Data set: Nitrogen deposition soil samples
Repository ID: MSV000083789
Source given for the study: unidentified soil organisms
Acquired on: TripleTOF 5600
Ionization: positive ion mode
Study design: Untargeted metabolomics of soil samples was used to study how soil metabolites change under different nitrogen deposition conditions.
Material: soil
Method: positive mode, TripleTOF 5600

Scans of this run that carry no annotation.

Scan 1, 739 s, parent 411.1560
{"ms2": {"71.0858": 24,"80.0470": 51,"80.9493": 78,"90.0615": 82,"133.0855": 100,"239.1441": 89}}

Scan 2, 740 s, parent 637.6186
{"ms2": {"100.1122": 8,"338.3326": 9,"338.3441": 5,"355.3710": 14,"364.3826": 3,"371.1270": 3,"381.3865": 24,"619.6118": 100,"637.6177": 29}}

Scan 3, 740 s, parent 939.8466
{"ms2": {"358.3000": 4,"384.3288": 33,"401.3477": 36,"639.5876": 5,"665.5916": 100,"683.5878": 13,"921.8309": 4,"921.8502": 6,"923.8347": 8,"939.8442": 62}}

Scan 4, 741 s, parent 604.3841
{"ms2": {"87.0449": 23,"121.0681": 5,"133.0631": 4,"163.0761": 9,"177.1248": 70,"177.1415": 23,"207.1029": 78,"214.2561": 9,"219.1402": 12,"263.1642": 100,"475.2322": 34,"531.2900": 24,"587.5429": 8,"604.3760": 58}}

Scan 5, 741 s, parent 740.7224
{"ms2": {"355.2962": 6,"355.3198": 3,"364.3537": 9,"381.3826": 21,"384.3219": 25,"384.3470": 4,"401.3512": 10,"645.6232": 100,"663.6373": 26,"665.5844": 10,"681.6133": 13,"681.6473": 86,"695.6382": 4}}

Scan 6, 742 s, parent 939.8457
{"ms2": {"384.3246": 24,"401.3546": 30,"639.5820": 3,"665.5946": 100,"666.5738": 5,"683.5992": 8,"683.6238": 3,"939.8364": 73}}

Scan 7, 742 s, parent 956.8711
{"ms2": {"384.3252": 39,"401.3563": 31,"639.5789": 11,"665.5660": 12,"665.5995": 93,"666.5892": 5,"683.5977": 8,"683.6279": 8,"921.8410": 8,"939.8487": 100,"939.9171": 4}}

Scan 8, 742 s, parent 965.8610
{"ms2": {"384.3272": 27,"401.3540": 23,"647.6191": 4,"647.6531": 10,"665.5635": 4,"665.5956": 100,"665.6346": 7,"683.6047": 15,"947.8491": 21,"947.9015": 14,"965.8661": 54}}

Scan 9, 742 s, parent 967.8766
{"ms2": {"384.3284": 91,"386.3288": 13,"387.3372": 13,"401.3369": 9,"401.3665": 27,"645.6651": 6,"665.5946": 47,"665.6213": 12,"666.6107": 12,"667.6110": 100,"949.8549": 7,"950.8498": 14}}

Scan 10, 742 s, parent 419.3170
{"ms2": {"43.0602": 7,"94.0634": 10,"111.0436": 46,"129.0558": 61,"149.0276": 92,"202.1132": 100,"330.1674": 79,"335.1180": 59,"360.3261": 82,"402.2224": 65}}

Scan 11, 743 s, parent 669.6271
{"ms2": {"105.0700": 13,"386.3398": 100,"403.3629": 32,"669.6186": 59}}

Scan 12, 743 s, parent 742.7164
{"ms2": {"74.0973": 29,"80.0538": 1,"105.0713": 3,"382.3782": 1,"386.3130": 1,"386.3428": 24,"386.3678": 2,"403.3591": 4,"403.3754": 4,"647.6344": 13,"665.6528": 3,"665.6819": 1,"669.6237": 16,"669.6472": 2,"682.6454": 4,"683.5955": 3,"683.6242": 4,"683.6540": 15,"724.6783": 7,"740.3456": 3,"742.7070": 100}}

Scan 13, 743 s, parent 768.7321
{"ms2": {"83.0872": 2,"100.1124": 16,"105.0749": 2,"386.3441": 34,"403.3649": 18,"403.3806": 3,"647.6306": 5,"669.5878": 8,"669.6320": 37,"670.6107": 8,"768.7317": 100}}

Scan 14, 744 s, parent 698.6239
{"ms2": {"81.0727": 4,"119.0859": 3,"191.1819": 3,"245.2279": 4,"260.2352": 4,"262.2530": 4,"263.2470": 3,"280.2550": 10,"298.2763": 6,"374.3408": 3,"386.3392": 13,"399.3495": 8,"403.3604": 10,"509.4881": 10,"619.5199": 15,"626.5934": 5,"630.5725": 14,"639.5836": 5,"644.6068": 6,"662.5679": 4,"662.5914": 4,"662.6083": 15,"662.6589": 6,"663.5966": 7,"669.6222": 7,"680.6151": 83,"681.6054": 10,"698.6179": 100}}

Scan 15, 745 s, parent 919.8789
{"ms2": {"364.3622": 5,"381.3867": 12,"619.6119": 3,"645.6284": 65,"663.6345": 13,"901.8776": 12,"919.8677": 100}}

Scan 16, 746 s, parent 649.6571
{"ms2": {"100.1111": 6,"366.3669": 12,"383.3936": 50,"649.6492": 100}}

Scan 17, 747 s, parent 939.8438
{"ms2": {"358.3036": 4,"384.3253": 24,"401.3524": 30,"639.5791": 17,"665.5968": 100,"683.6046": 9,"921.8299": 19,"921.8710": 5,"939.8424": 98}}

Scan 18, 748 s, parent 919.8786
{"ms2": {"364.3615": 3,"381.3842": 12,"619.5863": 4,"619.6097": 5,"645.6283": 87,"663.6379": 15,"901.8583": 15,"919.8791": 100}}

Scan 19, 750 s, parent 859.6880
{"ms2": {"158.1541": 19,"159.1557": 3,"195.0351": 40,"381.3864": 11,"383.3938": 5,"599.5577": 4,"647.6427": 100,"648.6462": 8,"665.6537": 93,"702.6000": 3,"723.5999": 30}}

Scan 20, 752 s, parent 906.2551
{"ms2": {"73.0478": 2,"147.0650": 3,"207.0306": 5,"221.0844": 12,"267.0003": 4,"281.0523": 14,"295.1015": 3,"341.0170": 22,"355.0692": 42,"400.9823": 3,"415.0332": 4,"429.0872": 50,"503.1161": 3,"889.2407": 2,"906.2548": 100}}

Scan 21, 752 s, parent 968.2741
{"ms2": {"80.0505": 100,"221.0795": 6,"384.3245": 15,"385.3316": 6,"386.3504": 24,"387.3445": 11,"401.3488": 34,"402.3468": 14,"403.3711": 16,"429.0797": 6,"639.5798": 7,"647.5010": 13,"665.5920": 38,"666.6019": 46,"667.6113": 92,"668.6097": 68,"668.6462": 16,"668.6660": 6,"683.6285": 6,"684.6352": 7,"906.2406": 4,"949.8435": 9,"949.8960": 10,"950.8210": 8,"950.8743": 14,"950.9004": 17,"950.9287": 7,"951.8754": 42}}

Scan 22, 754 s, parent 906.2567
{"ms2": {"147.0659": 3,"207.0333": 4,"221.0850": 12,"267.0038": 3,"281.0507": 13,"295.1018": 3,"341.0191": 17,"355.0693": 39,"400.9854": 2,"415.0365": 3,"429.0887": 50,"503.1070": 5,"651.1377": 2,"889.2225": 4,"906.2582": 100}}

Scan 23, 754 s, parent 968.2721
{"ms2": {"80.0506": 100,"221.0828": 5,"341.0110": 4,"355.0753": 10,"384.3095": 7,"384.3217": 17,"386.3333": 5,"386.3499": 20,"387.3455": 16,"401.3568": 27,"402.3625": 9,"403.3714": 18,"665.5795": 13,"665.6056": 21,"666.5902": 13,"666.6309": 6,"667.6049": 57,"667.6292": 31,"668.5745": 8,"668.6179": 72,"668.6885": 5,"690.6006": 13,"949.8777": 7,"950.8366": 7,"950.8753": 6,"950.9072": 7,"951.8486": 15,"951.8892": 16}}

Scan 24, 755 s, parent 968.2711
{"ms2": {"80.0506": 24,"384.3245": 15,"385.3330": 7,"386.3452": 20,"387.3468": 9,"401.3508": 20,"402.3598": 8,"403.3668": 14,"404.3679": 7,"665.6022": 4,"666.6042": 5,"667.6068": 91,"668.6100": 100,"949.8787": 7,"950.8729": 23}}

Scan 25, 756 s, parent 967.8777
{"ms2": {"384.3244": 16,"386.3413": 19,"401.3496": 16,"403.3666": 15,"667.6103": 100,"949.8633": 19,"967.8757": 84}}

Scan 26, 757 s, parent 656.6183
{"ms2": {"264.2653": 10,"265.2487": 8,"268.2656": 4,"282.2779": 25,"300.2904": 15,"358.2969": 5,"590.5806": 4,"602.5891": 9,"620.5975": 34,"638.6063": 100,"639.5653": 9,"639.5912": 5,"656.6104": 94}}

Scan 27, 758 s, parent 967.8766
{"ms2": {"384.3243": 14,"386.3404": 18,"401.3520": 16,"403.3660": 14,"667.6112": 100,"949.8619": 17,"967.8757": 76}}

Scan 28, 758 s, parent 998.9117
{"ms2": {"401.3577": 5,"665.5873": 6,"667.6030": 15,"689.5830": 12,"967.8580": 10,"967.9050": 4,"981.8215": 3,"989.8567": 100}}

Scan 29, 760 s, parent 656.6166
{"ms2": {"252.2678": 5,"264.2670": 20,"265.2516": 4,"268.2578": 3,"282.2776": 40,"300.2873": 11,"602.5583": 4,"602.5897": 5,"620.5904": 20,"638.6028": 100,"639.5763": 7,"639.6032": 4,"656.6124": 88}}

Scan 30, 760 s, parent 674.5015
{"ms2": {"89.0610": 4,"133.0858": 5,"264.2633": 5,"282.2827": 6,"300.2940": 3,"358.3095": 37,"367.2898": 5,"375.3434": 17,"384.3178": 21,"384.3330": 16,"401.3505": 23,"401.3721": 4,"639.5817": 100,"657.4736": 8,"657.5804": 28,"657.6031": 17,"674.5070": 5}}

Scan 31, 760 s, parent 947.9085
{"ms2": {"381.3795": 4,"383.3993": 5,"645.6293": 2,"647.6411": 66,"929.8896": 12,"929.9163": 3,"947.9026": 100}}

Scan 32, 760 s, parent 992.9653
{"ms2": {"364.3609": 4,"383.4065": 6,"384.3127": 5,"384.3348": 11,"386.3377": 21,"401.3517": 7,"403.3669": 11,"647.6441": 75,"667.5867": 10,"667.6236": 12,"667.6661": 3,"673.6814": 4,"929.8920": 15,"929.9225": 5,"947.8562": 14,"947.9019": 100,"947.9545": 10,"947.9867": 4,"949.9277": 4}}

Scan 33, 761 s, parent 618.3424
{"ms2": {"45.0385": 8,"46.0723": 28,"71.0876": 20,"73.0293": 10,"73.0353": 15,"111.0416": 28,"129.0556": 57,"133.0835": 27,"177.1106": 23,"177.1262": 23,"183.1008": 8,"201.1126": 100,"205.1090": 34,"221.1087": 35,"247.2109": 28,"283.2670": 49,"329.1611": 32,"334.2416": 11,"352.2489": 11,"383.2044": 23,"401.2344": 47,"529.2545": 41,"533.2098": 81,"533.4839": 14,"573.3941": 14,"600.4453": 79,"601.3219": 94,"601.3628": 14}}

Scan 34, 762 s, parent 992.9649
{"ms2": {"645.6157": 6,"647.6475": 46,"929.8917": 5,"929.9437": 3,"947.9050": 100,"948.9106": 6}}

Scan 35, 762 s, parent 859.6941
{"ms2": {"100.1101": 3,"116.9689": 5,"158.1546": 18,"195.0365": 31,"383.3980": 8,"647.6433": 100,"647.6960": 9,"665.6075": 4,"665.6535": 58,"665.6877": 3,"723.5942": 9,"723.6097": 6,"859.6950": 11}}

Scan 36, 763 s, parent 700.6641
{"ms2": {"105.0698": 3,"355.3006": 5,"384.3250": 45,"386.3391": 9,"400.3552": 9,"401.3494": 32,"664.5855": 4,"665.5952": 100,"683.6185": 38}}

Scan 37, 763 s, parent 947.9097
{"ms2": {"381.3842": 6,"383.3976": 6,"647.6423": 89,"929.9070": 14,"947.9072": 100}}

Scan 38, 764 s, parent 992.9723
{"ms2": {"647.6436": 45,"929.9063": 5,"947.8979": 100,"948.9027": 3,"992.9846": 3}}

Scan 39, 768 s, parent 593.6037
{"ms2": {"282.2735": 4,"309.3246": 16,"309.3421": 7,"310.3113": 100,"327.3384": 25,"338.3354": 4,"355.3663": 8,"593.5959": 86}}

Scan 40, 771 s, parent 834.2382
{"ms2": {"80.0487": 4,"148.0658": 3,"221.0806": 10,"222.0842": 8,"241.2137": 2,"266.9967": 13,"281.0426": 7,"281.0529": 18,"283.0588": 2,"355.0664": 25,"356.0717": 15,"357.0636": 22,"384.3274": 13,"386.3389": 3,"401.3491": 12,"431.0918": 5,"504.1154": 6,"574.5067": 9,"651.2923": 10,"691.5723": 10,"834.2275": 100}}

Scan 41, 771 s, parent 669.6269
{"ms2": {"105.0698": 13,"195.0370": 4,"358.3247": 9,"386.3406": 100,"387.3399": 9,"403.3647": 40,"403.3979": 3,"669.6224": 89}}

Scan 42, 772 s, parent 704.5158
{"ms2": {"356.3015": 5,"384.3246": 10,"385.3285": 23,"386.3337": 31,"387.3406": 25,"388.3451": 10,"401.3508": 7,"402.3541": 15,"403.3566": 23,"404.3656": 12,"405.3698": 5,"641.5830": 5,"666.5929": 8,"667.6027": 5,"668.5997": 89,"669.6150": 100,"686.6120": 20,"687.4853": 5,"687.6237": 31,"704.5098": 15}}

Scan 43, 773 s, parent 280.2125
{"ms2": {"46.0694": 21,"55.0577": 8,"57.0697": 5,"65.0415": 5,"67.0571": 6,"73.0304": 10,"81.0672": 4,"81.0748": 6,"91.0580": 11,"95.0879": 19,"97.1033": 7,"101.0612": 7,"121.0284": 11,"122.0306": 5,"149.0242": 63,"150.0262": 100}}

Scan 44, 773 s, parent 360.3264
{"ms2": {"57.0753": 5,"94.0678": 33,"163.0762": 11,"276.2332": 100,"318.2759": 80}}

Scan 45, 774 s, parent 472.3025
{"ms2": {"80.0543": 5,"83.0874": 13,"100.1126": 100,"133.0841": 4,"149.0203": 3,"353.1347": 5,"371.1316": 7,"393.2997": 5,"455.3407": 16,"472.2994": 8}}

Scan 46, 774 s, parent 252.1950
{"ms2": {"45.0367": 31,"55.0561": 3,"57.0720": 7,"73.0295": 100,"89.0601": 38,"101.0957": 9,"133.0859": 11,"145.1248": 5,"151.0961": 16,"207.1599": 15}}

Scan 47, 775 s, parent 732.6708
{"ms2": {"355.3009": 6,"384.3287": 46,"385.3299": 10,"386.3372": 16,"387.3457": 17,"388.3493": 17,"401.3494": 43,"402.3492": 15,"403.3742": 14,"404.3742": 10,"405.3674": 5,"415.3847": 7,"652.4955": 6,"665.5948": 92,"668.6217": 6,"668.6370": 14,"669.6177": 100,"679.5740": 6,"683.6024": 18,"686.6212": 6,"687.6269": 32,"697.6395": 7,"697.6819": 7,"701.5583": 4,"701.6193": 34,"702.6158": 4,"715.6575": 4,"732.6680": 26}}

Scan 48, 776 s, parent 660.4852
{"ms2": {"89.0567": 4,"133.0892": 22,"229.2154": 14,"643.6071": 27,"660.4835": 100}}

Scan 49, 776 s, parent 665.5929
{"ms2": {"100.1124": 5,"355.2970": 3,"364.3526": 7,"366.3707": 7,"381.3816": 26,"383.3980": 16,"383.4170": 3,"384.3331": 5,"401.3503": 6,"647.6365": 100,"665.5967": 12}}

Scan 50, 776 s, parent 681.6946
{"ms2": {"100.1119": 4,"364.3554": 6,"381.3822": 39,"645.6246": 100,"663.6340": 26}}

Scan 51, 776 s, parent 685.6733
{"ms2": {"105.0699": 5,"355.2986": 4,"381.3814": 6,"384.3240": 25,"386.3409": 48,"401.3507": 15,"403.3683": 20,"667.6106": 100,"668.6114": 5}}
